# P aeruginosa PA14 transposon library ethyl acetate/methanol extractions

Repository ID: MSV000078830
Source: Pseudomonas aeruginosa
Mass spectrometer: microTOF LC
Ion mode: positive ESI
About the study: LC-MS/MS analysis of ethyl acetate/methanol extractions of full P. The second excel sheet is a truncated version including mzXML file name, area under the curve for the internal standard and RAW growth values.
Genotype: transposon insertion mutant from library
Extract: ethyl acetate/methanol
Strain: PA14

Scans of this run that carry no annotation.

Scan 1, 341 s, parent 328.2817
146.0681 5
159.0695 41
160.0717 5
166.0676 5
168.0860 8
172.0773 23
175.9180 5
184.0751 35
185.0191 6
185.0852 33
186.0908 18
192.0287 5
196.0952 5
198.0907 6
199.0967 6
200.1142 5
202.1118 5
214.1322 5
229.1570 5
233.0716 5
253.1521 6
255.1698 5
256.1681 7
263.0536 9
301.0873 4
307.2456 5
326.2535 100
326.3781 6

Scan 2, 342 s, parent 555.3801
87.9230 7
115.0885 6
169.0536 10
187.0636 12
195.0338 6
201.1245 7
211.1348 52
221.0377 5
229.1657 10
239.1671 20
245.0300 8
282.0963 5
313.0951 8
327.1183 6
338.0912 6
357.1909 65
358.1945 20
368.2207 10
385.2193 26
397.1808 5
409.2932 100
410.3061 8
411.2043 5
437.2149 8
481.2940 5
537.3581 10
552.3737 6
553.3627 6

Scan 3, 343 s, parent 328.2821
112.9921 15
133.1112 7
146.0675 8
159.0665 41
160.0719 12
166.9964 7
172.0778 50
173.0780 17
184.0770 18
185.0846 19
186.0919 5
187.0875 11
190.0370 11
199.0775 8
200.0684 8
202.1020 8
214.1276 10
221.1040 9
223.8229 9
230.0349 8
231.1286 6
245.0932 10
255.1325 9
265.1241 10
284.1984 11
325.2147 9
326.2466 100
326.3912 12

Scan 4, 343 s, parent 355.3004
141.0277 24
155.0299 30
158.0751 24
159.0661 59
160.0767 21
172.0800 41
173.0800 23
200.1134 22
208.1081 37
228.1441 43
234.0448 34
270.2443 36
284.2091 32
299.2310 29
305.2144 30
313.3070 21
352.2556 100
352.3488 24
353.2619 59

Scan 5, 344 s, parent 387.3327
81.0640 3
83.0849 11
109.1033 3
111.1164 3
112.0320 2
125.0952 3
135.1175 3
140.1132 3
153.1284 7
154.1331 2
165.1399 4
171.1430 3
175.0628 3
220.7722 5
232.1373 2
250.9348 3
324.3268 100
325.3321 41
326.3341 2
345.2303 2
355.2498 2

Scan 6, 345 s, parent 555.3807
169.0451 7
187.0327 7
211.1324 73
212.1317 7
231.1478 8
239.1658 40
288.2026 9
295.2637 8
296.1625 8
313.1007 11
333.2680 8
357.1868 93
358.1893 11
383.2057 7
385.2219 41
386.2254 8
391.2831 11
409.2940 100
410.2912 31
411.2016 18
429.5056 12
437.2278 8
465.2511 7
466.2553 7
498.5326 11
507.3376 7
537.3428 7
553.3355 14

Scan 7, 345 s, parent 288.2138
132.0470 9
146.0645 6
147.0722 10
158.0669 9
174.0538 7
175.0669 76
176.0646 11
178.1475 6
179.1016 9
184.0788 7
186.0583 58
187.0601 5
188.0746 36
189.0689 10
200.0909 7
202.0877 6
205.1121 8
214.0901 9
220.1287 5
228.0958 9
245.1429 7
286.1810 100

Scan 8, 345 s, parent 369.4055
164.1585 5
198.0897 7
199.0058 6
201.1515 5
204.1001 6
214.1181 7
264.0871 6
324.3292 100
325.3277 13
326.3201 5
328.2141 5
353.2704 5

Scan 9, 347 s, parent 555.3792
97.0972 5
105.0737 6
151.0314 5
169.0536 12
173.1303 8
187.0548 7
198.0900 5
205.1215 5
211.1326 42
212.1406 5
217.0851 6
225.8299 7
239.1603 12
279.0536 5
297.0959 5
312.2025 5
354.3259 5
357.1891 100
358.1990 10
359.1895 5
385.2160 46
386.2177 15
409.2894 68
410.2988 20
411.1917 6
509.3358 5
538.3487 7
553.3774 7

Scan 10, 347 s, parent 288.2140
146.0664 7
147.0673 16
148.0766 5
159.0704 17
175.0645 82
176.0688 8
177.0741 6
184.0747 6
186.0584 79
187.0876 5
188.0736 48
189.0742 12
191.1722 5
199.0960 5
200.0775 9
201.0808 9
202.0972 3
205.0576 6
214.0811 5
285.3278 6
286.1802 100

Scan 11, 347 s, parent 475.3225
119.0815 13
145.0832 11
202.1021 10
235.1675 9
250.8994 5
251.0493 84
252.0547 8
283.2752 8
307.1135 100
308.1103 10
309.1355 8
337.0491 10
363.1735 88
364.1863 17
473.3115 11

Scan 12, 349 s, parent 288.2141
130.0700 6
145.0528 7
146.0625 19
147.0710 15
162.0532 15
168.0858 7
170.1164 7
174.0628 7
175.0622 67
176.0681 15
183.0733 10
184.1101 5
186.0580 77
187.0558 17
187.1752 8
188.0701 48
200.0749 8
201.0979 6
202.0914 19
203.1004 5
212.1090 5
233.1199 7
259.1395 5
261.1854 7
286.1800 100

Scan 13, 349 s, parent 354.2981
111.1168 40
172.0815 66
174.0965 43
184.0837 43
185.0795 23
186.0954 35
187.0531 35
212.0997 29
214.1219 31
215.1647 28
226.1178 35
239.0940 23
270.1925 28
294.2251 26
324.3238 27
339.2297 43
352.2695 100

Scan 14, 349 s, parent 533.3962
71.0910 2
83.0852 3
84.0932 2
95.0898 5
97.1029 5
107.0875 8
108.0875 3
109.1081 5
115.0870 3
121.1020 4
123.1217 3
125.1019 5
135.1210 34
139.1453 8
152.9932 3
153.1315 100
154.1398 8
155.1364 2
163.1513 62
164.1548 9
171.1406 35
181.1613 82
182.1647 12
199.1736 38
200.1754 4
267.9134 5
284.0272 4
351.2737 3

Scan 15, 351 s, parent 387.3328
71.0857 3
73.0660 3
80.0575 3
81.0700 3
82.8994 2
96.0889 2
107.0885 10
109.1075 6
123.1076 3
135.1142 3
137.1346 3
153.1276 16
154.1337 5
163.1474 11
164.1510 2
165.1570 2
171.1463 3
181.1627 7
199.1712 3
296.2843 3
299.0555 3
324.3291 100
325.3300 29
340.9814 2

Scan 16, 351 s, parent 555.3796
115.9382 4
123.1217 3
124.9888 4
133.0822 3
140.9902 3
169.0487 14
172.0840 4
185.0883 4
187.0591 4
189.0635 4
211.1324 39
212.1403 6
213.1408 4
239.1632 22
283.2723 5
317.1328 4
331.1549 4
341.1697 4
357.1912 83
358.1921 7
385.2234 23
391.1729 4
409.2942 100
410.2977 25
411.3008 12
439.2176 3
507.6698 5
553.3288 5

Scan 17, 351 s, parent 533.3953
79.0570 3
81.0700 3
83.0863 13
97.0667 19
99.0822 3
107.0903 10
109.1038 9
112.0459 3
115.0782 4
121.1004 3
122.1125 3
123.1179 4
129.0791 3
135.1227 23
153.1314 73
154.1316 15
157.1302 3
163.1515 63
164.1562 13
171.1392 30
172.1379 3
181.1617 100
182.1648 7
199.1704 39
200.1743 8
201.1756 4
217.1940 4
304.9258 4

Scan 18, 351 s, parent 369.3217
142.1657 6
162.0671 7
172.0840 6
188.0745 6
189.1600 6
199.1774 5
231.0518 7
241.1188 9
242.1591 7
269.1878 5
271.1574 5
310.2243 5
324.3298 100
325.3356 39
326.3383 11
352.2781 8

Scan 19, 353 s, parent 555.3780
137.1340 16
142.0892 17
158.0588 15
179.1527 13
185.0789 15
187.0618 20
211.1283 97
212.1307 13
229.1558 14
270.1916 14
283.2700 12
286.1740 15
325.1956 16
328.1678 13
340.3294 37
343.2198 15
357.1894 47
358.1870 28
363.2471 13
366.3270 14
366.8151 17
408.4243 13
409.2914 100
410.2860 17
451.3065 13
514.2808 14
539.3641 14
553.2920 17

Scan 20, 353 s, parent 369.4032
85.0953 4
107.0888 5
140.9897 5
176.9924 4
233.0607 6
275.1910 4
296.1953 5
323.6687 5
324.3290 100
325.3329 37
327.1986 5
353.1984 4
367.2180 4

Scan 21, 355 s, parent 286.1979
91.0581 8
132.0910 7
133.0524 11
146.0669 57
147.0706 31
167.0622 7
174.0579 17
175.0634 52
176.0628 22
184.0809 10
184.2043 10
185.0877 8
186.0580 100
188.0721 20
189.0753 10
198.0809 8
200.0773 15
201.0751 5
202.0827 11
214.0903 8
215.0612 16
241.1477 10
254.0442 9
270.1813 10
283.1999 8
284.3341 14

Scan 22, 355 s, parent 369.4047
83.0907 5
86.0919 7
124.1205 9
149.1338 7
176.0610 9
283.2642 6
324.3281 100
325.3331 38
326.3364 7
331.2350 5

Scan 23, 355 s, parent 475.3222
132.0470 5
173.1218 7
192.1869 5
233.0901 7
251.0492 75
279.0641 8
307.1090 100
308.0990 17
314.2892 5
322.3058 7
340.3214 7
363.1816 35
364.1744 15
379.8818 8
381.1873 8
419.2382 6
473.3427 7

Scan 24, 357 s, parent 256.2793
69.0688 39
88.0764 100
97.0658 54
102.0899 44
111.0830 52
149.1340 43
163.1477 43
186.0551 50

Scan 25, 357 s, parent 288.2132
119.0815 10
129.0758 9
131.0676 8
146.0688 21
147.0672 12
149.0795 12
160.0716 13
172.0920 7
174.0625 25
175.0652 80
176.0696 23
186.0573 61
187.0621 33
188.0712 17
189.0822 14
198.0900 7
200.0714 14
202.0839 18
203.0546 16
214.0940 10
285.7951 6
286.1841 100

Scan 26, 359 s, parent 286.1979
84.0872 13
130.0697 14
146.0618 33
147.0706 25
152.8303 20
155.0763 9
160.0364 13
172.0783 14
174.0596 15
175.0667 100
176.0704 12
186.0589 86
187.0603 15
188.0739 76
189.0980 9
191.0840 12
201.0793 12
202.0898 25
213.1680 18
223.1083 18
237.1460 18
261.2419 11
269.2288 9
284.3297 13

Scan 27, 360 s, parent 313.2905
109.1101 39
135.1189 50
146.0639 100
161.0944 29
173.9951 50
175.0589 80
176.0755 33
186.0602 33
188.0753 59
202.0929 38
212.1363 36
235.1479 35
245.1031 36
256.2637 29
296.3272 35

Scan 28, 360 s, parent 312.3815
119.0954 29
135.0522 29
146.0675 23
154.0778 26
159.0783 35
161.0944 48
175.0611 100
189.0717 44
200.0773 27
204.0912 17
214.0903 30
272.2043 32
296.3443 32
297.3485 24

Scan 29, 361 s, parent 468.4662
110.1044 10
145.1293 8
163.1477 6
167.1447 10
297.1729 6
311.2980 58
312.3039 10
313.2837 29
328.3286 29
354.3379 5
357.2594 5
368.1842 6
368.3551 100
369.3538 16
370.3644 5
404.1981 11
412.3628 8
427.2372 5

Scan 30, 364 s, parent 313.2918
74.0608 21
123.0791 15
133.9952 11
137.1418 16
147.0630 12
149.1340 13
154.0226 16
160.0446 26
175.0640 100
176.0728 20
188.0677 29
198.1215 13
199.0961 11
220.0251 12
256.2640 11
273.0810 12
296.2069 12
296.3350 16
